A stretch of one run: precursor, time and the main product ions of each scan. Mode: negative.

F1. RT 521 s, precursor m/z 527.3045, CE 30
mzs = np.array([527.304, 311.295, 102.956, 344.895, 254.916, 112.985, 220.068, 253.814, 223.185])
intensities = np.array([100, 39, 8, 8, 7, 5, 3, 3, 3])

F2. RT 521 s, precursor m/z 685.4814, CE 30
mzs = np.array([632.706, 675.661, 570.858, 643.596, 173.149, 514.501, 646.771, 211.762])
intensities = np.array([100, 95, 93, 92, 83, 75, 73, 65])

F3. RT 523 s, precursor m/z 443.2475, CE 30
mzs = np.array([359.153, 427.216, 102.957])
intensities = np.array([100, 49, 3])

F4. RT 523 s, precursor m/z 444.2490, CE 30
mzs = np.array([360.155, 428.217, 359.153])
intensities = np.array([100, 57, 22])

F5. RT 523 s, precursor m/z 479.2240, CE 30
mzs = np.array([359.154, 427.215, 96.960, 83.945, 95.909, 242.986])
intensities = np.array([100, 98, 63, 62, 60, 51])

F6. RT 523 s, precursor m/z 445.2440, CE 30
mzs = np.array([361.151, 429.215, 360.155, 104.954, 112.985])
intensities = np.array([100, 57, 15, 8, 2])

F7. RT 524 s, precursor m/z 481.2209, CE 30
mzs = np.array([409.311, 248.226, 451.351, 163.966, 284.322, 283.695, 101.073, 94.014, 207.772, 239.230])
intensities = np.array([100, 72, 59, 55, 55, 54, 53, 53, 52, 52])

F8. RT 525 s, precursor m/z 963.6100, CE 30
mzs = np.array([917.606, 277.181, 609.407, 608.404, 699.438, 278.184, 390.235, 698.438, 389.235, 480.269])
intensities = np.array([100, 62, 60, 49, 38, 36, 30, 25, 24, 21])

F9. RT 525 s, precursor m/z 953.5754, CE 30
mzs = np.array([607.398, 915.602, 917.602, 277.181, 697.430, 389.233, 699.442, 479.267, 322.314, 407.383])
intensities = np.array([100, 98, 88, 72, 56, 44, 30, 29, 28, 25])

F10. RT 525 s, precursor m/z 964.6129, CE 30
mzs = np.array([918.609, 609.406, 277.182, 610.408, 278.183, 112.985, 608.402, 700.442, 136.133, 513.936])
intensities = np.array([100, 58, 52, 47, 46, 39, 38, 35, 29, 28])

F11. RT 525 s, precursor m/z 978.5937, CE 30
mzs = np.array([112.985, 706.546, 408.062, 591.027, 430.902, 161.069, 261.231, 129.088, 172.137, 694.275])
intensities = np.array([100, 56, 45, 38, 36, 36, 33, 32, 32, 30])

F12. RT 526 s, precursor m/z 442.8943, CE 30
mzs = np.array([359.153, 427.216, 102.957, 112.985, 170.944, 238.932])
intensities = np.array([100, 51, 36, 8, 3, 2])

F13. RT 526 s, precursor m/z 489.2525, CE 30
mzs = np.array([359.153, 427.216, 443.247])
intensities = np.array([100, 56, 7])

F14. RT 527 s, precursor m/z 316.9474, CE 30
mzs = np.array([112.985])
intensities = np.array([100])

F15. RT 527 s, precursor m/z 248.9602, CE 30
mzs = np.array([112.985, 173.484, 173.493, 154.786, 230.974, 111.349, 163.795, 109.601])
intensities = np.array([100, 8, 4, 3, 2, 2, 2, 2])

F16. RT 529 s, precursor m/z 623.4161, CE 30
mzs = np.array([555.336, 339.327, 367.322, 385.052, 456.443, 491.675, 243.767, 183.801, 163.060, 374.744])
intensities = np.array([100, 26, 7, 7, 7, 7, 7, 6, 6, 6])

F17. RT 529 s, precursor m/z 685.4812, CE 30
mzs = np.array([407.210, 96.047, 443.312])
intensities = np.array([100, 79, 74])

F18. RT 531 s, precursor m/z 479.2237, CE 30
mzs = np.array([359.154, 186.222, 152.045, 252.318])
intensities = np.array([100, 64, 62, 61])

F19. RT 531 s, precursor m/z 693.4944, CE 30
mzs = np.array([148.830, 279.233, 148.837, 148.848, 311.222, 148.824, 148.843, 148.819, 148.854, 602.301])
intensities = np.array([100, 93, 62, 59, 53, 52, 51, 49, 37, 30])

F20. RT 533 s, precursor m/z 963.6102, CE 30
mzs = np.array([917.610, 609.407, 699.437, 277.181, 278.184, 608.404, 607.400, 390.235, 273.142, 112.985])
intensities = np.array([100, 66, 57, 56, 55, 48, 25, 24, 22, 22])

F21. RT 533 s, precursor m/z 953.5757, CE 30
mzs = np.array([277.181, 607.399, 324.272, 208.205, 683.715, 78.011, 209.186, 176.022])
intensities = np.array([100, 55, 54, 52, 51, 50, 49, 49])

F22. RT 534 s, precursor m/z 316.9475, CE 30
mzs = np.array([112.985])
intensities = np.array([100])

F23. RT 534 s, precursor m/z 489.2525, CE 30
mzs = np.array([359.153, 427.216, 443.248])
intensities = np.array([100, 55, 7])

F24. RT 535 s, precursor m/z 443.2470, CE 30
mzs = np.array([359.153, 427.216, 102.957, 112.986])
intensities = np.array([100, 45, 14, 4])

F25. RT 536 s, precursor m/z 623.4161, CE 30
mzs = np.array([555.335, 339.326, 407.466, 160.122, 279.971, 294.193, 76.924, 86.965])
intensities = np.array([100, 19, 9, 8, 8, 8, 8, 7])

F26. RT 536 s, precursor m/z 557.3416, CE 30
mzs = np.array([557.338, 339.327, 341.333, 340.330, 81.953, 181.081, 105.069, 310.318])
intensities = np.array([100, 20, 13, 10, 1, 1, 1, 1])

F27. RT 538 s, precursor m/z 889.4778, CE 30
mzs = np.array([685.516, 279.232, 127.051, 112.985, 445.267, 145.062, 667.505, 513.255, 479.139, 685.584])
intensities = np.array([100, 7, 6, 5, 5, 5, 4, 4, 3, 3])

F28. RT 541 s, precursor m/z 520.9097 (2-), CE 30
mzs = np.array([112.985, 248.960, 180.973, 316.947, 173.488])
intensities = np.array([100, 58, 39, 7, 5])

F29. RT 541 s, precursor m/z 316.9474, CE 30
mzs = np.array([112.985])
intensities = np.array([100])

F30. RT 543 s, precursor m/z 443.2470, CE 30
mzs = np.array([359.153, 427.216, 102.957, 112.985, 170.944])
intensities = np.array([100, 52, 32, 8, 4])

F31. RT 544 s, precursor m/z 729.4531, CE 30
mzs = np.array([311.222, 233.116, 112.985, 281.249, 593.477, 615.461, 333.205, 431.353, 287.274, 266.935])
intensities = np.array([100, 82, 67, 60, 53, 37, 28, 19, 14, 14])

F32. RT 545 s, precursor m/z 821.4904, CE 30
mzs = np.array([685.516, 279.233, 145.061, 405.273, 127.051, 445.269, 181.883, 76.033, 109.041, 489.766])
intensities = np.array([100, 7, 6, 3, 3, 2, 2, 2, 2, 2])

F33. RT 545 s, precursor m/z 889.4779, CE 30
mzs = np.array([685.516, 667.506, 445.268, 127.051, 112.985, 882.825, 586.797, 165.926, 83.946, 222.255])
intensities = np.array([100, 6, 5, 5, 4, 4, 4, 4, 3, 3])

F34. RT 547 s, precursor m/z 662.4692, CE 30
mzs = np.array([233.116, 312.226, 311.222, 282.252, 281.248, 594.482, 234.119, 333.204, 616.466, 627.632])
intensities = np.array([100, 90, 84, 44, 42, 42, 32, 22, 18, 17])

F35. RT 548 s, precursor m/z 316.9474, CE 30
mzs = np.array([112.985, 173.487])
intensities = np.array([100, 3])

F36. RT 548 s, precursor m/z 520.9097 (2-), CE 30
mzs = np.array([112.985, 248.960, 180.973, 173.488, 316.948])
intensities = np.array([100, 61, 37, 8, 7])

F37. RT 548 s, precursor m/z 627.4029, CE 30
mzs = np.array([141.876, 89.989, 286.936, 574.341, 139.866, 127.030, 454.972, 481.692, 78.018, 118.924])
intensities = np.array([100, 99, 97, 95, 94, 94, 91, 83, 80, 77])

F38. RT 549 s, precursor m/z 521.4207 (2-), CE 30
mzs = np.array([112.985, 248.960, 180.973, 239.165, 281.248, 148.832, 316.948, 173.487, 148.838, 148.826])
intensities = np.array([100, 50, 37, 27, 22, 8, 6, 5, 4, 4])

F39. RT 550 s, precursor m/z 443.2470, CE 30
mzs = np.array([359.153, 102.957, 427.216, 112.986, 170.944, 238.931, 378.133, 192.024, 164.107, 96.969])
intensities = np.array([100, 59, 42, 14, 6, 4, 3, 3, 2, 2])

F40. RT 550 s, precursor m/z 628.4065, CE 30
mzs = np.array([175.108, 112.132, 99.053, 191.220])
intensities = np.array([100, 90, 89, 87])

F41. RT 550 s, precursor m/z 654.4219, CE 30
mzs = np.array([407.106, 486.118, 402.099, 173.131, 111.103, 79.007, 330.673])
intensities = np.array([100, 90, 90, 84, 81, 80, 73])

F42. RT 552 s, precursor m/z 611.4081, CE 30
mzs = np.array([327.218, 372.347, 283.263, 179.956, 484.466, 119.111, 347.408, 144.828])
intensities = np.array([100, 73, 69, 63, 63, 57, 55, 51])

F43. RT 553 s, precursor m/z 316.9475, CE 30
mzs = np.array([112.985])
intensities = np.array([100])

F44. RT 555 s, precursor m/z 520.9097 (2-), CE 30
mzs = np.array([112.985, 248.960, 180.973, 316.948, 173.492, 173.483])
intensities = np.array([100, 56, 34, 5, 2, 2])

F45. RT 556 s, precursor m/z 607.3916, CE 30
mzs = np.array([277.122, 276.765, 302.110, 306.205, 423.763, 352.048, 126.844, 330.066, 324.389, 77.083])
intensities = np.array([100, 16, 14, 13, 13, 12, 12, 11, 11, 11])

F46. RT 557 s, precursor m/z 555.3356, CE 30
mzs = np.array([555.336, 339.326, 79.957, 350.842, 80.965, 319.656, 327.314, 411.498, 219.896])
intensities = np.array([100, 38, 2, 2, 1, 1, 1, 1, 1])

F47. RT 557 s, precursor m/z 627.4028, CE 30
mzs = np.array([468.976, 80.102, 307.883, 128.082])
intensities = np.array([100, 88, 87, 76])

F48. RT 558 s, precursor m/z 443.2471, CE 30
mzs = np.array([102.957, 359.154, 427.216, 112.985, 170.943, 238.931, 148.049, 199.126, 140.976, 181.909])
intensities = np.array([100, 96, 39, 19, 8, 6, 4, 4, 4, 4])

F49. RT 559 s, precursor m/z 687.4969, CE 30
mzs = np.array([127.051, 145.061, 474.267, 280.236, 558.098, 670.856, 574.760, 141.927, 110.147])
intensities = np.array([100, 78, 42, 42, 41, 41, 39, 37, 36])

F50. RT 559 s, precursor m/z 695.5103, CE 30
mzs = np.array([311.223, 281.249, 170.812, 397.965, 377.063, 186.880, 218.180, 98.993, 404.070, 294.351])
intensities = np.array([100, 77, 53, 50, 50, 47, 44, 43, 43, 43])

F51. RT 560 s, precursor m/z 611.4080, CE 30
mzs = np.array([279.233, 327.218, 234.916, 564.596, 228.284, 370.424, 191.105, 125.933, 413.999, 82.914])
intensities = np.array([100, 73, 67, 66, 62, 59, 57, 57, 55, 55])

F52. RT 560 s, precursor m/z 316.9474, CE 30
mzs = np.array([112.985])
intensities = np.array([100])

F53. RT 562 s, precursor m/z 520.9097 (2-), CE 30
mzs = np.array([112.985, 248.960, 180.973, 316.947, 173.485, 173.494])
intensities = np.array([100, 58, 36, 7, 6, 3])

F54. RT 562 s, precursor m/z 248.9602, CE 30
mzs = np.array([112.985, 173.485, 173.494, 115.925, 75.383, 182.499, 97.427, 116.018])
intensities = np.array([100, 16, 4, 3, 2, 2, 2, 2])

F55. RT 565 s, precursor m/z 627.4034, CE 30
mzs = np.array([479.547, 536.528, 241.857, 206.090, 207.172, 167.795, 294.180, 77.070])
intensities = np.array([100, 93, 91, 90, 87, 84, 83, 81])

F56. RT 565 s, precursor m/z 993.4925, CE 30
mzs = np.array([857.517, 279.233, 241.012, 223.001, 281.249, 227.235, 577.278, 490.707, 417.241, 653.986])
intensities = np.array([100, 47, 38, 19, 17, 12, 12, 11, 11, 11])

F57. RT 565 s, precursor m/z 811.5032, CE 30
mzs = np.array([100.933, 158.975, 148.830, 148.839, 148.822, 148.814, 148.846, 148.879, 148.864, 624.749])
intensities = np.array([100, 50, 31, 19, 16, 11, 9, 7, 7, 7])

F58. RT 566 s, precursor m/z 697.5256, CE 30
mzs = np.array([281.248, 629.467, 493.336, 441.286, 313.239, 140.012, 459.297, 374.448, 147.885, 112.985])
intensities = np.array([100, 33, 23, 16, 12, 11, 9, 7, 7, 7])

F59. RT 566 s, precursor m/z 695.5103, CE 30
mzs = np.array([281.249, 279.232, 311.222, 115.085, 91.917, 609.295, 171.987, 114.972, 414.329, 663.421])
intensities = np.array([100, 37, 36, 30, 27, 27, 27, 26, 25, 25])

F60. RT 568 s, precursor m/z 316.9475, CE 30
mzs = np.array([112.985])
intensities = np.array([100])

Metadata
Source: Helicoverpa armigera
Instrument: Thermo Fusion Tribrid Orbitrap
Sample: medium: artificial diet; material: whole larvae; treatment: artificial diet with rCanPI-7 protease inhibitor; method: negative mode; time: early response (0.5-6 h); chromatography: Reversed phase; ACQUITY UPLC HSS T3 (100 x 2.1mm,1.8um)
Dataset: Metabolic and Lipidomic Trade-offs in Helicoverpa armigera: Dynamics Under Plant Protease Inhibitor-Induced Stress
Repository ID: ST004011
